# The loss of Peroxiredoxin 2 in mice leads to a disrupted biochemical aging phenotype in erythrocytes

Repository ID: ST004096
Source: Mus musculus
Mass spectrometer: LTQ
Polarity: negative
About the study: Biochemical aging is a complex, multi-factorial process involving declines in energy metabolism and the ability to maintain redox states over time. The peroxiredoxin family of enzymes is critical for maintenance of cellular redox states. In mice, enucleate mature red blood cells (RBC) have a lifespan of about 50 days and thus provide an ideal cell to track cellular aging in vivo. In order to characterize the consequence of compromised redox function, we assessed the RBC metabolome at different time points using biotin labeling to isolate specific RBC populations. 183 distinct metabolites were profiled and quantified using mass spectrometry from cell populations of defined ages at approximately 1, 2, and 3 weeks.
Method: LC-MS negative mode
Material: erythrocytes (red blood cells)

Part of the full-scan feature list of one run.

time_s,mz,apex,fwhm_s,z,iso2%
42,548.5,2.1e4,2,-,-
42,448.9,2.1e4,5,-,-
42,509.8,2.1e4,4,-,-
42,564.6,2.1e4,3,-,-
42,565.8,2.0e4,3,-,-
42,762.4,1.8e4,4,-,-
42,720.9,1.7e4,2,-,-
42,502.7,1.7e4,4,-,-
42,668.9,1.7e4,3,-,-
42,522.6,1.6e4,3,-,-
42,728.5,1.6e4,3,-,-
42,681.2,1.6e4,5,-,-
42,718.7,1.6e4,4,-,-
42,487.8,1.6e4,5,-,-
42,645.6,1.5e4,3,-,-
42,587.4,1.5e4,4,-,-
42,781.2,1.5e4,3,-,-
42,560.6,1.5e4,5,-,-
42,765.8,1.5e4,3,-,-
42,527.6,1.4e4,4,-,-
42,511.7,1.4e4,6,-,-
42,726.2,1.4e4,3,-,-
42,455.8,1.4e4,6,-,-
42,270.0,1.5e5,3,1,-
42,232.1,1.3e5,3,1,9
42,285.9,1.3e5,3,1,15
42,179.1,1.1e5,3,-,-
42,276.1,6.2e4,2,1,-
42,453.6,4.6e4,4,1,-
42,229.9,3.9e4,4,-,-
42,469.7,3.9e4,4,-,-
42,307.9,3.9e4,4,1,-
42,252.0,3.1e4,3,-,-
42,678.3,2.9e4,3,1,-
42,475.6,2.7e4,4,-,-
42,578.8,2.6e4,3,-,-
42,553.5,2.5e4,4,-,-
42,410.0,2.4e4,4,-,-
42,783.3,2.3e4,2,-,-
42,656.6,2.3e4,3,1,-
42,494.7,2.1e4,5,-,-
42,456.8,2.0e4,3,-,-
42,330.8,1.9e4,3,-,-
42,747.2,1.9e4,3,-,-
42,183.1,1.8e4,3,-,-
42,719.9,1.8e4,4,-,-
42,637.4,1.7e4,3,-,-
42,672.5,1.7e4,3,-,-
42,584.2,1.7e4,4,-,-
42,731.2,1.6e4,3,-,-
42,660.7,1.6e4,3,-,-
42,737.3,1.6e4,3,-,-
42,680.6,1.6e4,5,1,-
42,556.9,1.6e4,5,-,-
42,708.8,1.5e4,5,-,-
42,774.4,1.5e4,3,-,-
42,727.9,1.5e4,4,-,-
42,794.7,1.4e4,3,-,-
42,739.2,1.4e4,3,-,-
43,186.1,1.2e6,3,1,3
43,150.9,3.8e5,6,1,-
43,185.3,2.5e5,3,-,-
43,373.0,9.7e4,2,1,-
43,369.8,6.0e4,4,1,-
43,395.1,3.7e4,3,1,-
43,285.1,3.6e4,3,-,-
43,291.9,3.3e4,3,-,-
43,385.8,2.9e4,4,-,-
43,432.9,2.5e4,5,-,-
43,575.5,2.5e4,4,-,-
43,184.2,2.4e4,5,-,-
43,493.8,2.3e4,5,-,-
43,510.7,2.1e4,4,-,-
43,596.8,2.0e4,3,-,-
43,388.0,1.9e4,3,-,-
43,802.4,1.9e4,2,-,-
43,823.9,1.9e4,3,-,-
43,245.9,1.9e4,5,-,-
43,823.0,1.8e4,4,-,-
43,807.3,1.7e4,2,-,-
43,478.8,1.7e4,2,-,-
43,254.2,1.7e4,4,-,-
43,607.3,1.6e4,4,-,-
43,351.7,1.6e4,3,-,-
43,840.4,1.6e4,3,-,-
43,675.7,1.6e4,3,-,-
43,329.9,1.5e4,6,-,-
43,594.0,1.5e4,4,-,-
43,150.4,6.0e4,4,-,-
43,411.0,5.8e4,3,-,-
43,268.0,4.5e4,3,-,-
43,366.2,3.7e4,3,-,-
43,372.0,3.2e4,4,-,-
43,452.8,2.9e4,4,-,-
43,594.8,2.4e4,3,-,-
43,391.8,2.4e4,4,-,-
43,323.8,2.0e4,4,-,-
43,413.1,2.0e4,2,-,-
43,368.6,1.8e4,6,-,-
43,331.8,1.8e4,4,-,-
43,434.7,1.6e4,2,-,-
43,225.0,1.6e4,6,-,-
43,516.2,1.6e4,3,-,-
43,758.4,1.5e4,3,1,-
44,105.2,1.7e4,19,-,-
44,695.7,1.7e4,4,-,-
44,272.1,1.5e4,4,-,-
44,128.2,1.9e4,3,-,-
45,122.3,2.3e4,12,-,-
45,149.0,4.1e4,6,-,-
46,355.1,4.0e4,3,-,-
46,154.1,2.1e4,3,-,-
46,306.1,5.0e5,3,1,-
46,328.1,3.8e4,3,-,-
46,344.1,3.7e4,3,1,-
46,130.2,3.2e4,3,1,-
46,354.2,1.5e4,3,-,-
47,307.1,6.3e4,3,-,-
47,207.9,1.8e4,3,-,-
48,652.9,1.4e4,2,-,-
48,346.1,6.8e5,3,1,2
48,692.9,2.3e4,2,1,7
49,574.9,1.5e4,2,1,8
49,228.0,1.1e5,3,-,-
50,113.1,1.5e4,4,-,-
54,560.1,1.8e4,2,1,4
56,150.4,2.5e4,9,-,-
57,263.8,2.7e4,3,1,3
58,485.1,2.6e4,2,1,13
66,151.0,3.7e5,3,1,5
67,302.8,1.5e4,2,1,14
73,150.4,1.7e4,5,-,-
74,168.0,6.6e4,2,1,-
74,455.0,5.1e4,2,1,11
75,135.1,2.7e5,2,1,-
77,107.0,1.9e5,88,-,-
77,150.9,1.4e5,4,-,-
83,243.0,1.1e5,2,1,2
83,304.7,1.9e4,1,1,-
84,218.1,4.6e4,2,1,3
84,133.1,7.6e5,2,1,-
84,194.8,3.3e4,2,1,-
84,178.9,2.7e4,2,1,-
90,480.1,2.0e4,2,1,9
92,267.1,3.7e5,2,1,2
92,138.1,4.2e4,2,1,-
103,121.1,5.9e4,3,-,-
108,189.1,4.1e4,2,1,-
109,435.1,1.8e4,2,1,11
113,172.2,4.8e5,2,1,1
113,344.9,1.5e4,2,1,4
114,171.5,5.5e4,1,-,-
114,233.8,2.1e4,2,1,-
114,218.0,1.5e4,2,-,-
121,205.1,2.1e4,2,1,-
123,402.0,1.9e4,3,1,8
129,208.1,2.1e6,2,1,1
129,417.0,2.5e5,2,1,5
129,625.8,7.3e4,2,1,9
129,254.0,5.6e4,2,-,-
129,624.6,2.2e4,3,-,-
130,122.9,1.2e5,232,-,-
130,416.3,5.5e4,2,-,-
134,359.1,2.0e4,2,1,3
148,558.8,2.0e4,2,1,-
173,213.1,3.1e4,2,1,10
173,274.8,1.9e4,2,1,-
173,270.0,3.0e4,2,1,26
173,106.5,2.5e4,4,-,-
173,258.9,1.8e4,3,-,-
174,198.1,2.5e6,2,1,-
174,200.1,7.6e5,2,1,1
174,396.8,1.2e5,2,1,-
174,259.7,9.6e4,2,1,26
174,398.8,6.5e4,2,1,22
174,243.8,3.8e4,2,1,-
174,234.0,1.6e4,3,1,-
188,242.0,4.1e5,2,1,-
188,244.0,3.8e5,2,1,1
188,486.7,3.2e4,2,1,-
188,484.6,2.0e4,2,1,-
188,106.5,1.9e4,5,-,-
188,488.7,1.8e4,2,1,4
188,303.6,1.7e4,2,-,-
220,143.1,2.3e4,4,-,-
230,281.2,1.6e4,2,1,-
234,106.5,2.1e4,3,-,-
244,158.3,3.5e6,2,1,1
244,204.0,2.4e4,3,1,10
244,157.5,5.6e5,2,-,-
244,156.5,5.2e4,2,-,-
244,219.8,1.9e4,2,1,-
246,604.1,2.2e4,4,-,-
264,228.8,2.3e4,39,-,-
265,106.4,2.9e4,11,-,-
277,157.2,7.4e4,2,-,-
277,211.1,1.6e4,3,-,-
280,293.1,2.5e5,2,1,3
282,243.2,2.7e5,2,1,2
284,433.0,3.2e4,2,1,4
